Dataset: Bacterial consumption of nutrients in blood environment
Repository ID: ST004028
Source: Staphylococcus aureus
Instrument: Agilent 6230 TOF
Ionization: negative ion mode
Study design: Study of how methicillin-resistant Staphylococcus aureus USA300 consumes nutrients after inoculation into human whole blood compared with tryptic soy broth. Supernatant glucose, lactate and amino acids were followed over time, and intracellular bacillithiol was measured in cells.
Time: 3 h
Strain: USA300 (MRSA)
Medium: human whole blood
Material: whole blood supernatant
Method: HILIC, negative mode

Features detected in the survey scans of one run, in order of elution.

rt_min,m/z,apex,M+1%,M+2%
1.01,259.729,2.3e4,-,-
1.01,425.238,2.2e4,-,-
1.01,417.167,2.1e4,-,-
1.01,208.786,2.1e4,-,-
1.01,182.822,1.9e4,-,-
1.01,240.881,1.9e4,-,-
1.01,248.040,1.8e4,-,-
1.01,283.922,1.7e4,-,-
1.01,235.988,1.4e4,-,-
1.01,258.874,1.4e4,-,-
1.02,389.104,3.0e4,-,-
1.02,250.737,2.9e4,-,-
1.02,176.039,2.0e4,-,-
1.02,307.054,2.0e4,-,-
1.02,351.231,2.0e4,-,-
1.02,687.384,1.8e4,-,-
1.02,180.892,1.8e4,-,-
1.04,276.035,2.8e4,-,-
1.04,133.950,2.3e4,-,-
1.06,507.358,3.7e4,-,-
1.06,162.837,3.6e4,-,-
1.06,277.139,3.6e4,-,-
1.06,557.290,3.1e4,-,-
1.06,204.790,3.0e4,-,-
1.06,471.305,2.9e4,-,-
1.06,439.339,2.7e4,-,-
1.06,423.327,2.4e4,-,-
1.06,130.054,2.3e4,-,-
1.07,159.100,3.7e4,-,-
1.07,262.974,3.6e4,-,-
1.07,302.019,3.4e4,-,-
1.07,189.071,2.3e4,-,-
1.07,226.760,2.0e4,-,-
1.09,202.038,3.5e4,-,-
1.09,150.980,3.0e4,-,-
1.12,182.928,2.2e4,-,-
1.12,327.176,2.2e4,-,-
1.12,383.218,2.0e4,-,-
1.12,315.953,1.7e4,-,-
1.12,145.921,1.4e4,-,-
1.12,182.810,1.4e4,-,-
1.12,441.142,1.1e4,-,-
1.14,182.043,1.4e4,-,-
1.16,284.961,2.9e4,-,-
1.16,286.961,2.5e4,-,-
1.16,240.074,2.1e4,-,-
1.16,151.035,1.6e4,-,-
1.17,433.232,2.9e4,-,-
1.17,340.202,2.6e4,-,-
1.17,459.204,2.2e4,-,-
1.17,486.271,1.9e4,-,-
1.17,449.308,1.5e4,-,-
1.17,662.312,1.3e4,-,-
1.17,641.019,1.3e4,-,-
1.17,260.105,1.2e4,-,-
1.17,517.207,1.1e4,-,-
1.17,656.993,8.9e3,-,-
1.17,172.022,7.9e3,-,-
1.17,245.968,7.7e3,-,-
1.19,138.969,3.2e4,-,-
1.19,71.013,2.8e4,-,-
1.19,102.026,2.5e4,-,-
1.19,498.288,2.4e4,-,-
1.19,264.740,2.4e4,-,-
1.19,270.736,2.3e4,-,-
1.19,57.034,2.2e4,-,-
1.19,239.002,1.6e4,-,-
1.19,438.115,1.3e4,-,-
1.19,317.116,1.3e4,-,-
1.19,159.022,1.0e4,-,-
1.19,255.081,9.6e3,-,-
1.19,449.131,8.4e3,-,-
1.19,292.059,7.8e3,-,-
1.19,1024.007,7.4e3,-,-
1.21,299.958,3.7e4,-,-
1.21,122.983,3.4e4,-,-
1.21,305.854,3.2e4,-,-
1.21,307.851,2.9e4,-,-
1.21,220.788,2.8e4,-,-
1.21,272.945,2.8e4,-,-
1.21,301.023,2.6e4,-,-
1.21,246.056,2.2e4,-,-
1.21,162.974,1.9e4,-,-
1.21,307.066,1.9e4,-,-
1.21,332.054,1.7e4,-,-
1.21,349.051,9.8e3,-,-
1.21,444.169,8.6e3,-,-
1.21,419.133,8.5e3,-,-
1.21,80.211,7.7e3,-,-
1.21,595.013,7.4e3,-,-
1.22,339.059,3.2e4,-,-
1.22,212.027,2.6e4,-,-
1.22,239.077,2.4e4,-,-
1.22,249.864,2.1e4,-,-
1.22,194.042,1.9e4,-,-
1.22,251.862,1.8e4,-,-
1.22,251.044,1.6e4,-,-
1.22,213.887,1.3e4,-,-
1.22,197.028,1.3e4,-,-
1.22,409.126,1.3e4,-,-
